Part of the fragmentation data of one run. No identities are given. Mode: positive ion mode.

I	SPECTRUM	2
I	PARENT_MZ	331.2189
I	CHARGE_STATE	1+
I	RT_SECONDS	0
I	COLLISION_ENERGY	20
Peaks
95.095, 100
206.926, 71
314.274, 70
102.949, 66
167.897, 63
209.961, 63
331.222, 59
182.160, 50
227.948, 49
164.955, 14
93.895, 13
100.036, 13
139.003, 13
154.817, 13
186.130, 13
218.239, 13
272.829, 13
284.329, 13
292.244, 13
300.693, 13
302.702, 13

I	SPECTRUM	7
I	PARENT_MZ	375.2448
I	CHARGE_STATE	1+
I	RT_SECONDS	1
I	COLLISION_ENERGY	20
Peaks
375.244, 100
91.050, 44
274.878, 25
230.013, 21
158.111, 4
160.098, 4
180.852, 4
212.098, 4
217.047, 4
229.812, 4
258.955, 4
267.081, 4
326.375, 4

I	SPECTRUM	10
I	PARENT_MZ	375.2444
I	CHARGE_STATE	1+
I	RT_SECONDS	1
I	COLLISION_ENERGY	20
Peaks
375.245, 100
43.053, 16
87.070, 3
127.936, 3
171.013, 3
288.900, 3
318.663, 3
343.267, 3

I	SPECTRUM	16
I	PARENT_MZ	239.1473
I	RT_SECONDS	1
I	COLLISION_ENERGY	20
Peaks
45.032, 100
146.975, 31
158.974, 19
88.008, 5
162.975, 5
169.964, 5
182.199, 5
201.909, 5

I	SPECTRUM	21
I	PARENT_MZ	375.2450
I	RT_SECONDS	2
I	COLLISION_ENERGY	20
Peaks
71.085, 100
135.080, 74
375.248, 51
289.828, 30
205.057, 16
223.002, 16
248.114, 16
255.039, 16
290.289, 16
329.249, 16

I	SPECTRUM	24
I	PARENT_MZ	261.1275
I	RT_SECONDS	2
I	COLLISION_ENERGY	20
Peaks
261.126, 100
164.981, 82
55.981, 61
181.011, 52
245.000, 15
249.984, 15

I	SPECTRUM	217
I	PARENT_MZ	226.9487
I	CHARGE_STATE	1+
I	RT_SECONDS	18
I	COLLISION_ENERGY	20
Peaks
54.041, 100
167.065, 93
122.024, 16
137.141, 16
159.129, 16
213.198, 16
219.230, 16

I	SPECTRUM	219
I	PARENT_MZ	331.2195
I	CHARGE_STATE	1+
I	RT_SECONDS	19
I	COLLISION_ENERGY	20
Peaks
331.220, 100
150.912, 25
201.919, 24
71.929, 21
86.119, 6
94.005, 6
203.915, 6
235.938, 6
264.150, 6
266.798, 6
277.726, 6
326.170, 6

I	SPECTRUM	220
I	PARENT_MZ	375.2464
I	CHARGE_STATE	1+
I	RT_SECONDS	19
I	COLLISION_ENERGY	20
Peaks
375.243, 100
290.891, 17
204.068, 8
134.088, 5
196.146, 5
351.946, 5
361.295, 5

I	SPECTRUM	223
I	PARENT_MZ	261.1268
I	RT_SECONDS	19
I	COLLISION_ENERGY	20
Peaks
96.014, 100
141.142, 15
154.977, 15
236.803, 15

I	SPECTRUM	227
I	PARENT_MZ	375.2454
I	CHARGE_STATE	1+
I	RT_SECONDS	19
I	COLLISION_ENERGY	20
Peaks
375.246, 100
260.908, 13
70.021, 3
203.848, 3
229.812, 3
241.191, 3
265.895, 3
267.703, 3
301.915, 3
318.815, 3
341.103, 3

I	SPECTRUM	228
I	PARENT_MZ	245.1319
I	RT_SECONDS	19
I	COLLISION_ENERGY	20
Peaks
55.052, 100
77.076, 82
71.083, 26
77.979, 24
85.096, 24
125.960, 24

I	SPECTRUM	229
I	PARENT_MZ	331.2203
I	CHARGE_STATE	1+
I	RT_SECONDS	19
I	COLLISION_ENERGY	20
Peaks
43.054, 100
331.224, 75
210.959, 45
296.074, 45
286.927, 33
106.060, 9
130.032, 9
162.125, 9
169.817, 9
230.060, 9
244.228, 9

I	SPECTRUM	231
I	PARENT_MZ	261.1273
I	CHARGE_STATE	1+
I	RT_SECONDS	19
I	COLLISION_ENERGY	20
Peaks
261.126, 100
43.017, 39
68.942, 14
164.016, 9
186.153, 9
224.149, 9
235.147, 9

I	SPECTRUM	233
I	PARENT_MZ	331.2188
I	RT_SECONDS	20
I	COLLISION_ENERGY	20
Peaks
331.219, 100
115.964, 55
55.053, 48
118.934, 43
159.115, 42
194.937, 39
152.912, 37
173.012, 36
236.941, 35
178.917, 26
94.885, 8
141.871, 8
258.277, 8

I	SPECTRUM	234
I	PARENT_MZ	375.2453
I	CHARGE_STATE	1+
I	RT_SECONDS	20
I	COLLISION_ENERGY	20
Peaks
375.246, 100
73.027, 12
181.898, 9
62.094, 3
132.883, 3
143.908, 3
144.145, 3
146.883, 3
239.301, 3
347.355, 3

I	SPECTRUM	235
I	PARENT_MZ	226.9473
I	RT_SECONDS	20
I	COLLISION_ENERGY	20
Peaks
55.055, 100
55.116, 25
67.270, 25
71.618, 25
94.873, 25
112.323, 25
117.918, 25
146.651, 25
161.357, 25
186.548, 25
197.010, 25
208.002, 25

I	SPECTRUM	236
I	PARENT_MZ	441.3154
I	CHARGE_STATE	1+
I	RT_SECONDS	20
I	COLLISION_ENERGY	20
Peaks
45.033, 100
177.109, 34
248.205, 27
247.203, 23
313.207, 21
279.837, 21
325.906, 17
295.787, 14
304.882, 12
441.311, 12
134.102, 8
45.941, 5
50.066, 5
68.044, 5
84.090, 5
151.069, 5
220.124, 5
235.200, 5
344.847, 5
369.219, 5
401.161, 5
411.696, 5

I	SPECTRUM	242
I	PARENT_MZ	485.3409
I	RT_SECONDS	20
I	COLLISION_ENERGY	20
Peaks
133.084, 100
248.206, 94
359.202, 73
119.083, 61
316.181, 52
469.733, 51
392.893, 42
372.840, 25
69.998, 13
211.976, 13
214.149, 13
247.842, 13
293.907, 13
304.230, 13
432.752, 13
469.192, 13

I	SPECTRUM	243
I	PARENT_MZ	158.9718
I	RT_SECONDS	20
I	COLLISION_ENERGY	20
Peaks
43.025, 100
55.936, 78
56.941, 45
54.944, 37
55.053, 18
56.925, 18
78.101, 18
90.040, 18
157.058, 18

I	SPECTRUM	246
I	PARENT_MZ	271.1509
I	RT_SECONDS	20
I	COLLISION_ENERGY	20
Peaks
226.217, 100
121.099, 64
45.032, 60
209.937, 49
106.923, 47
169.184, 16
186.855, 16
189.014, 16
191.229, 16
206.238, 16
230.762, 16
233.213, 16

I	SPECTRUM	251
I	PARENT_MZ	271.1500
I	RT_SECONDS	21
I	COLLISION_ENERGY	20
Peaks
229.017, 100
141.955, 75
254.252, 73
55.934, 46
187.109, 32
155.151, 15
213.069, 15

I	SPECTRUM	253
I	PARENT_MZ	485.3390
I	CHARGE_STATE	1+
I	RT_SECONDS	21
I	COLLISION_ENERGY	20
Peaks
57.071, 100
133.084, 88
177.110, 88
121.064, 67
315.822, 65
287.966, 56
291.235, 54
46.040, 47
405.972, 44
406.296, 40
136.024, 21
402.986, 18
90.022, 16
199.069, 16
201.985, 16
318.030, 16
322.778, 16
475.943, 16

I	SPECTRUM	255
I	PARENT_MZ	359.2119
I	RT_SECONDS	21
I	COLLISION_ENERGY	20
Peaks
95.084, 100
243.207, 72
62.042, 69
73.009, 67
222.950, 64
40.946, 16
53.893, 16
142.914, 16
171.890, 16
206.242, 16
290.722, 16
304.745, 16
312.932, 16

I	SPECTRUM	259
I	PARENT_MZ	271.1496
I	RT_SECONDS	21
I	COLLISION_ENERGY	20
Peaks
150.931, 100
45.033, 74
121.061, 59
244.974, 55
105.963, 51
211.092, 12
234.174, 12
241.250, 12
253.320, 12

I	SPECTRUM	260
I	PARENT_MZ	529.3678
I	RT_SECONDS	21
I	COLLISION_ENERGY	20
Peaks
291.230, 100
45.033, 92
185.130, 75
354.850, 60
529.365, 58
53.930, 22
73.022, 22
161.879, 22
175.869, 22
245.177, 22
268.717, 22
272.933, 22
295.142, 22
305.998, 22
329.069, 22
419.180, 22
486.230, 22

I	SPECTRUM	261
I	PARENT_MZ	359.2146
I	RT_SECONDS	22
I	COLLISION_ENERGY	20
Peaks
202.964, 100
45.033, 87
149.971, 67
299.870, 62
65.010, 56
341.028, 51
201.923, 49
219.894, 39
224.959, 15
339.804, 15
355.369, 15

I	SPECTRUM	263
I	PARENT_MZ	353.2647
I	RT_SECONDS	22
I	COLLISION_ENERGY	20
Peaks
71.046, 100
45.033, 98
64.964, 18
163.087, 18
230.213, 18
279.179, 18
282.102, 18
302.995, 18
335.369, 18

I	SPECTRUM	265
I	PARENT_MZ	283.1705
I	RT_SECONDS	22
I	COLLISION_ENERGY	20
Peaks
45.033, 100
41.040, 60
57.069, 41
56.097, 27
89.059, 26
121.102, 25
85.102, 21
116.961, 21
95.084, 19
45.042, 18
83.084, 17
135.115, 16
139.325, 8
162.900, 5
47.147, 5
48.401, 5
49.633, 5
54.745, 5
62.354, 5
65.244, 5
74.761, 5
92.001, 5
93.081, 5
96.613, 5
110.561, 5
268.609, 5

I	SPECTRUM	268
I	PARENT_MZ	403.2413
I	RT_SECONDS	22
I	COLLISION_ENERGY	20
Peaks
403.241, 100
325.265, 8
70.992, 7
76.949, 7
134.019, 7
152.180, 7
159.929, 7
202.776, 7
261.160, 7
303.189, 7
328.399, 7
329.865, 7
370.991, 7

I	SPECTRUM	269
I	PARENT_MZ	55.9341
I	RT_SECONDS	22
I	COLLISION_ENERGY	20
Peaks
55.934, 100
40.808, 13
47.080, 13

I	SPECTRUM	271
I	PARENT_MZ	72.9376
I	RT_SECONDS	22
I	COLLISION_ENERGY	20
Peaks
55.933, 100
40.247, 17
47.426, 17
48.751, 17
52.232, 17

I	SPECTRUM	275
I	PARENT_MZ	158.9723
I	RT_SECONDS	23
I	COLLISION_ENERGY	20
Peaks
56.941, 100
127.418, 14
41.617, 12
60.879, 12
86.353, 12
90.213, 12
96.249, 12
104.782, 12
146.628, 12
150.247, 12
153.583, 12

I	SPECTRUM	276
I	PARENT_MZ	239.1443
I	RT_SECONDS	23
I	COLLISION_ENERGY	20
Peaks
45.034, 100
187.903, 36
167.000, 32
56.942, 31
79.023, 8
94.967, 8
133.986, 8
140.903, 8
161.993, 8
214.816, 8

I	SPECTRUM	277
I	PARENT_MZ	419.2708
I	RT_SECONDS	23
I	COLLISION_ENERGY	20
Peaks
419.271, 100
57.032, 62
359.214, 52
138.999, 14
159.955, 14
161.805, 14
169.180, 14
249.905, 14
327.130, 14
381.656, 14
386.752, 14
386.975, 14
396.406, 14
412.673, 14

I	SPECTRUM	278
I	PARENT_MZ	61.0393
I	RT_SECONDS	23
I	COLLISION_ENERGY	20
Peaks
41.349, 100
42.799, 100
43.452, 100
43.585, 100

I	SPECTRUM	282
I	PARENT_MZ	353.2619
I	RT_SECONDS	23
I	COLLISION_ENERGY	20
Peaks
346.928, 100
121.064, 92
43.052, 69
165.085, 62
235.239, 52
277.855, 25
51.929, 15
156.932, 15
242.120, 15
256.809, 15
268.114, 15
271.771, 15
342.667, 15

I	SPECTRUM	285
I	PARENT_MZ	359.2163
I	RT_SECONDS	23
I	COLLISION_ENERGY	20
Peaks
307.037, 100
227.946, 91
359.213, 74
43.020, 26
102.058, 26
134.826, 26
166.055, 26
167.175, 26
173.787, 26
310.895, 26

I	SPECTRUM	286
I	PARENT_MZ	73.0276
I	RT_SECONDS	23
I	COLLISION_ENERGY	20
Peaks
55.933, 100
40.079, 15

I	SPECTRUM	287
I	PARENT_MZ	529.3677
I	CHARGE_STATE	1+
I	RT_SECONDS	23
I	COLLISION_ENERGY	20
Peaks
279.155, 100
291.228, 83
71.083, 77
271.150, 73
186.138, 69
349.394, 19
49.944, 17
180.079, 17
219.919, 17
274.030, 17
295.131, 17
302.292, 17
338.178, 17
356.226, 17
361.995, 17
516.757, 17

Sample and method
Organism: Homo sapiens
MS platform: Bruker TIMS tof MS
Extract: FASP filtrate
Material: urine
Sample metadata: sample source: Urine; chromatography: Reversed phase; Bruker Intensity Solo 1.8 C18-2 (2.1 × 100 mm 1.8 μm 90 Å); factor: Metabolite peak Area
Study: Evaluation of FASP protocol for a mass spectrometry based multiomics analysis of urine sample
